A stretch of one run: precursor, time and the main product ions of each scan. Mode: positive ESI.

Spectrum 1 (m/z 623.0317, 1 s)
289.9449: 5%; 331.9547: 9%; 351.9601: 7%; 353.9542: 4%; 373.9676: 4%; 393.9692: 16%; 413.9765: 11%; 415.9703: 8%; 455.9869: 14%; 457.9830: 4%; 475.9926: 20%; 477.9893: 30%; 478.9849: 5%; 540.0062: 69%; 541.0096: 7%; 558.0150: 21%; 559.0276: 4%; 623.0313: 100%

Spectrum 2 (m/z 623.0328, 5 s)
269.9358: 4%; 289.9412: 6%; 290.9263: 4%; 291.9370: 6%; 331.9540: 10%; 349.9626: 4%; 351.9612: 5%; 352.9435: 4%; 393.9709: 20%; 413.9773: 12%; 415.9719: 11%; 455.9876: 20%; 457.9824: 4%; 475.9917: 20%; 477.9907: 30%; 478.9854: 4%; 540.0059: 83%; 541.0100: 11%; 558.0153: 23%; 559.0197: 4%; 623.0325: 100%

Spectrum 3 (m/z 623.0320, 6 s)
289.9426: 5%; 329.9589: 5%; 331.9508: 9%; 351.9608: 4%; 353.9537: 5%; 393.9695: 19%; 413.9756: 13%; 415.9719: 13%; 455.9870: 15%; 457.9840: 5%; 475.9924: 19%; 477.9885: 37%; 478.9868: 4%; 540.0054: 94%; 541.0076: 8%; 558.0176: 29%; 623.0317: 100%

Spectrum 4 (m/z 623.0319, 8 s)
269.9375: 4%; 289.9411: 5%; 290.9270: 5%; 331.9523: 14%; 351.9608: 6%; 373.9659: 5%; 393.9701: 23%; 413.9761: 13%; 415.9699: 12%; 455.9877: 20%; 457.9843: 7%; 475.9939: 19%; 477.9878: 29%; 540.0054: 93%; 541.0071: 12%; 558.0158: 32%; 623.0314: 100%

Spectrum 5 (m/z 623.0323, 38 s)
287.9486: 4%; 289.9426: 5%; 331.9514: 6%; 351.9623: 4%; 353.9539: 4%; 393.9711: 14%; 413.9753: 11%; 415.9734: 10%; 455.9870: 14%; 457.9819: 4%; 475.9954: 17%; 477.9879: 27%; 478.9835: 4%; 540.0054: 73%; 541.0090: 11%; 558.0166: 26%; 623.0331: 100%

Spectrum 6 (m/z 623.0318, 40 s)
269.9374: 5%; 289.9427: 7%; 331.9553: 7%; 351.9598: 5%; 352.9443: 4%; 393.9695: 18%; 413.9742: 11%; 415.9729: 9%; 455.9874: 12%; 457.9854: 5%; 475.9934: 18%; 477.9887: 26%; 478.9812: 4%; 540.0054: 81%; 541.0067: 11%; 558.0158: 27%; 623.0322: 100%

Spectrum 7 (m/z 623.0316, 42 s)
269.9374: 4%; 289.9421: 7%; 331.9528: 9%; 351.9587: 6%; 352.9424: 4%; 393.9704: 15%; 413.9770: 9%; 415.9722: 12%; 455.9892: 12%; 457.9832: 3%; 475.9926: 15%; 477.9901: 29%; 478.9852: 4%; 540.0054: 70%; 541.0096: 12%; 558.0166: 25%; 623.0327: 100%

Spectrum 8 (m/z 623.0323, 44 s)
289.9417: 5%; 331.9544: 10%; 351.9626: 4%; 393.9715: 19%; 395.9633: 4%; 413.9775: 16%; 415.9743: 10%; 455.9880: 14%; 457.9836: 7%; 475.9947: 18%; 477.9903: 33%; 540.0062: 94%; 541.0093: 13%; 558.0179: 25%; 623.0320: 100%

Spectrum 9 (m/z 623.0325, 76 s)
269.9364: 5%; 287.9452: 4%; 289.9405: 5%; 291.9395: 4%; 331.9534: 8%; 351.9608: 6%; 353.9560: 4%; 393.9716: 17%; 395.9674: 4%; 413.9772: 9%; 415.9710: 11%; 455.9878: 12%; 457.9824: 5%; 475.9935: 17%; 477.9894: 28%; 478.9919: 5%; 540.0063: 77%; 541.0124: 12%; 558.0188: 22%; 623.0329: 100%

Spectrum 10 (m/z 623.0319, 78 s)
289.9438: 4%; 291.9398: 4%; 331.9524: 8%; 351.9597: 4%; 393.9704: 20%; 413.9750: 10%; 415.9715: 10%; 455.9865: 17%; 475.9929: 16%; 477.9872: 29%; 540.0065: 72%; 541.0074: 10%; 558.0148: 25%; 623.0319: 100%

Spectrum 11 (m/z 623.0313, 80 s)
269.9364: 3%; 287.9458: 4%; 289.9422: 5%; 331.9560: 8%; 351.9588: 7%; 353.9563: 4%; 393.9703: 15%; 413.9747: 11%; 415.9727: 11%; 455.9879: 15%; 457.9837: 6%; 475.9954: 15%; 477.9886: 31%; 540.0062: 70%; 541.0089: 9%; 558.0163: 26%; 623.0308: 100%

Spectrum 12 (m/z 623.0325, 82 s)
125.9922: 5%; 289.9417: 5%; 331.9516: 8%; 351.9606: 6%; 353.9553: 4%; 393.9694: 17%; 413.9769: 9%; 415.9738: 10%; 455.9884: 13%; 457.9822: 5%; 475.9924: 17%; 477.9896: 30%; 478.9858: 4%; 540.0063: 74%; 541.0078: 9%; 558.0168: 25%; 623.0334: 100%

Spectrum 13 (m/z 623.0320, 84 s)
125.9904: 4%; 287.9482: 4%; 289.9444: 5%; 290.9279: 4%; 329.9579: 4%; 331.9572: 10%; 351.9612: 8%; 353.9554: 4%; 393.9713: 17%; 413.9779: 10%; 415.9726: 9%; 455.9870: 13%; 457.9830: 6%; 475.9937: 19%; 477.9906: 31%; 478.9856: 4%; 540.0057: 84%; 541.0120: 7%; 558.0153: 27%; 623.0321: 100%

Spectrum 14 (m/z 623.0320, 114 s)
269.9359: 4%; 289.9420: 5%; 331.9528: 7%; 333.9517: 3%; 351.9602: 7%; 373.9676: 3%; 393.9709: 16%; 413.9753: 8%; 415.9727: 12%; 455.9876: 19%; 457.9843: 4%; 475.9930: 14%; 477.9887: 28%; 540.0061: 75%; 541.0073: 11%; 558.0149: 24%; 623.0330: 100%

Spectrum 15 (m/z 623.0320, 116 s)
289.9422: 4%; 331.9523: 8%; 351.9610: 6%; 353.9524: 4%; 393.9698: 18%; 395.9658: 4%; 413.9765: 12%; 415.9720: 9%; 455.9844: 15%; 475.9934: 18%; 477.9904: 33%; 540.0062: 88%; 541.0080: 10%; 558.0150: 26%; 559.0191: 4%; 623.0320: 100%

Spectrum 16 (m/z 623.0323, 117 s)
289.9430: 5%; 331.9529: 11%; 351.9603: 7%; 353.9552: 5%; 373.9659: 4%; 393.9724: 16%; 413.9774: 12%; 415.9717: 11%; 455.9880: 18%; 457.9850: 7%; 475.9916: 19%; 477.9880: 29%; 540.0063: 80%; 541.0078: 10%; 558.0156: 26%; 559.0195: 4%; 623.0319: 100%

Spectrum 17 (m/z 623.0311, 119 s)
269.9386: 5%; 289.9411: 4%; 291.9368: 3%; 331.9534: 8%; 351.9603: 6%; 353.9557: 4%; 393.9687: 17%; 395.9657: 4%; 413.9760: 13%; 415.9677: 8%; 455.9868: 13%; 457.9809: 5%; 475.9911: 14%; 477.9887: 28%; 540.0047: 76%; 541.0061: 8%; 558.0151: 28%; 559.0189: 4%; 623.0316: 100%

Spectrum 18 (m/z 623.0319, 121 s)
289.9422: 8%; 331.9529: 7%; 351.9601: 6%; 393.9700: 16%; 395.9655: 4%; 413.9758: 10%; 415.9714: 10%; 455.9867: 15%; 457.9840: 6%; 475.9934: 18%; 477.9889: 31%; 540.0052: 89%; 541.0079: 9%; 558.0160: 27%; 623.0312: 100%

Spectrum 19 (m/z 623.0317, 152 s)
269.9370: 4%; 289.9426: 5%; 290.9269: 4%; 331.9522: 8%; 351.9597: 7%; 353.9557: 5%; 393.9710: 17%; 413.9743: 12%; 415.9740: 9%; 455.9871: 17%; 457.9858: 6%; 475.9951: 16%; 477.9884: 29%; 478.9952: 5%; 540.0065: 76%; 541.0068: 9%; 558.0151: 30%; 623.0316: 100%

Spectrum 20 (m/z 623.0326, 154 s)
289.9425: 4%; 331.9545: 9%; 351.9616: 8%; 393.9713: 17%; 395.9679: 5%; 413.9787: 12%; 415.9719: 10%; 455.9871: 13%; 457.9871: 4%; 475.9909: 14%; 477.9892: 32%; 540.0050: 89%; 541.0067: 9%; 558.0165: 30%; 623.0322: 100%

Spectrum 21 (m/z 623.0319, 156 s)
331.9539: 8%; 351.9593: 7%; 373.9611: 5%; 393.9714: 15%; 413.9772: 9%; 415.9730: 11%; 455.9847: 13%; 457.9818: 6%; 475.9939: 19%; 477.9883: 32%; 540.0071: 76%; 541.0098: 8%; 558.0164: 26%; 623.0314: 100%

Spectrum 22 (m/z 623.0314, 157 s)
331.9521: 8%; 351.9586: 6%; 353.9579: 4%; 373.9650: 4%; 393.9698: 17%; 413.9746: 10%; 415.9717: 13%; 455.9878: 17%; 457.9818: 5%; 475.9907: 16%; 477.9892: 29%; 540.0049: 87%; 541.0107: 10%; 558.0159: 30%; 623.0322: 100%

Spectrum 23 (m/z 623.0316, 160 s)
269.9366: 4%; 289.9436: 6%; 290.9264: 4%; 331.9514: 8%; 333.9488: 5%; 351.9606: 6%; 393.9708: 18%; 413.9767: 10%; 415.9717: 11%; 455.9857: 14%; 475.9944: 18%; 477.9888: 31%; 540.0054: 87%; 541.0072: 8%; 558.0170: 26%; 559.0158: 4%; 623.0317: 100%

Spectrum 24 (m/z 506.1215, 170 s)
95.0476: 6%; 121.0613: 6%; 123.0534: 14%; 124.0385: 100%; 139.0739: 5%; 196.9994: 23%; 200.9991: 5%; 202.9932: 5%; 210.9788: 5%; 223.0137: 7%; 223.0951: 8%; 224.9983: 10%; 227.0040: 9%; 228.9994: 7%; 239.0137: 10%; 240.0159: 5%; 251.0143: 5%; 251.1308: 5%; 253.1431: 5%; 263.0172: 8%; 265.0278: 11%; 265.0984: 6%; 277.0289: 11%; 277.1094: 6%; 279.1213: 5%; 281.0341: 7%; 305.0259: 11%; 506.1225: 21%

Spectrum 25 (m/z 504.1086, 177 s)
121.0633: 5%; 124.0386: 100%; 125.0416: 4%; 197.0005: 10%; 200.9952: 22%; 202.9930: 6%; 224.9963: 17%; 226.9935: 4%; 228.9887: 6%; 239.0097: 10%; 251.0093: 7%; 251.1239: 4%; 265.0248: 7%; 277.0279: 11%; 301.0658: 4%; 303.0410: 6%; 305.0223: 14%; 329.0567: 5%; 347.0683: 5%; 350.0261: 10%; 396.0326: 18%; 398.0304: 4%

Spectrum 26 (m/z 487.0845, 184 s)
86.9890: 24%; 104.9992: 58%; 121.0625: 20%; 197.0002: 37%; 198.9767: 23%; 200.9944: 96%; 202.9922: 25%; 210.9779: 65%; 223.0145: 23%; 224.9960: 22%; 228.9923: 21%; 239.0105: 31%; 249.0321: 18%; 251.0099: 19%; 251.0366: 17%; 263.0089: 31%; 264.9900: 34%; 266.0923: 24%; 275.0464: 17%; 277.0271: 100%; 279.0361: 26%; 301.0613: 37%; 305.0226: 37%; 311.0484: 18%; 321.0542: 20%; 329.0575: 46%; 347.0675: 43%; 349.0687: 23%

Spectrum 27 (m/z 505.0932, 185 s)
104.9993: 20%; 132.9938: 7%; 137.0950: 8%; 157.0043: 9%; 196.9998: 21%; 200.9951: 100%; 202.9921: 33%; 210.9767: 11%; 221.0353: 7%; 223.0174: 8%; 224.9950: 33%; 226.9957: 10%; 228.9897: 40%; 230.9870: 11%; 239.0130: 15%; 249.0314: 26%; 251.0125: 31%; 253.0248: 10%; 267.0423: 10%; 277.0260: 28%; 279.0144: 12%; 281.0215: 10%; 295.0366: 40%; 297.0340: 12%; 319.0733: 7%; 347.0691: 17%; 487.0822: 8%; 505.0932: 71%

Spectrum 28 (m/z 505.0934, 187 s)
137.0960: 16%; 196.9993: 40%; 198.9931: 12%; 200.9941: 100%; 202.9903: 28%; 210.9796: 15%; 223.0144: 12%; 224.9947: 42%; 227.0068: 23%; 228.9912: 27%; 233.0361: 12%; 239.0124: 24%; 249.0305: 22%; 251.0100: 39%; 251.0438: 17%; 253.0222: 24%; 263.0106: 19%; 265.0236: 18%; 277.0245: 40%; 279.0373: 16%; 281.0247: 15%; 295.0372: 23%; 303.0437: 26%; 305.0223: 12%; 305.0602: 20%; 319.0681: 12%; 329.0582: 14%; 347.0677: 46%

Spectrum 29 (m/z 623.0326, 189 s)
289.9438: 5%; 291.9364: 5%; 331.9525: 7%; 351.9583: 7%; 393.9702: 15%; 413.9773: 9%; 415.9731: 8%; 455.9890: 14%; 457.9845: 7%; 475.9925: 18%; 477.9904: 27%; 540.0054: 79%; 541.0097: 9%; 558.0160: 28%; 623.0319: 100%

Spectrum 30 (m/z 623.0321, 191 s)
289.9412: 7%; 331.9523: 6%; 351.9574: 6%; 393.9708: 16%; 395.9613: 5%; 413.9779: 8%; 415.9712: 9%; 455.9874: 15%; 457.9853: 5%; 475.9940: 16%; 477.9887: 32%; 478.9935: 4%; 540.0059: 77%; 541.0089: 12%; 558.0157: 22%; 623.0335: 100%

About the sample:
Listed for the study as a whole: Acremonium antarcticum, Acremonium blochii, Acremonium furcatum, Acremonium persicinum
MS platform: impact HD
Study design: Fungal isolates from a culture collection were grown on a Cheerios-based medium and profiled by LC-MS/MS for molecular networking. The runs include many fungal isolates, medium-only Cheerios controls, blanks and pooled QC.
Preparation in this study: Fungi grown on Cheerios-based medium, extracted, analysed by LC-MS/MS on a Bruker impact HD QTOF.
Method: LC-MS/MS, Bruker impact HD
Medium: Cheerios-based medium
Title: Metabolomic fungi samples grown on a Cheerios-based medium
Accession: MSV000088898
